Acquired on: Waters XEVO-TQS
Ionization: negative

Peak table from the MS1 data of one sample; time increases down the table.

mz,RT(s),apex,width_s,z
220.740,357,1.0e6,26,-
219.139,357,9.1e5,18,-
218.627,357,9.0e5,24,-
332.835,357,8.2e5,21,-
238.089,357,7.6e5,26,-
220.676,357,6.5e5,21,-
333.091,357,6.5e5,16,-
218.563,357,6.4e5,21,-
173.877,357,3.9e5,24,-
217.475,359,3.4e6,37,-
174.517,359,2.7e6,29,-
175.285,359,2.5e6,34,-
194.748,359,1.5e6,13,-
218.371,359,1.2e6,40,-
194.427,359,9.8e5,53,-
94.872,362,3.6e6,18,-
175.221,362,2.5e6,32,-
374.957,362,2.3e6,32,-
374.765,362,2.2e6,29,-
374.701,362,2.2e6,26,-
116.640,362,2.0e6,29,-
257.039,362,1.5e6,26,-
175.349,362,1.4e6,24,-
253.133,362,1.1e6,24,-
273.875,362,8.8e5,50,-
254.862,362,8.7e5,24,-
375.405,362,8.4e5,21,-
255.374,362,5.6e5,18,-
252.621,362,4.6e5,24,-
166.770,365,2.0e6,11,-
219.011,365,1.5e6,26,-
375.341,365,1.4e6,29,-
166.450,365,9.5e5,16,-
333.027,365,7.5e5,18,-
217.795,367,2.8e6,29,-
116.576,367,1.1e6,55,-
158.896,367,8.5e5,24,-
168.051,367,5.2e5,32,-
218.051,370,2.6e6,32,-
218.307,370,1.4e6,29,-
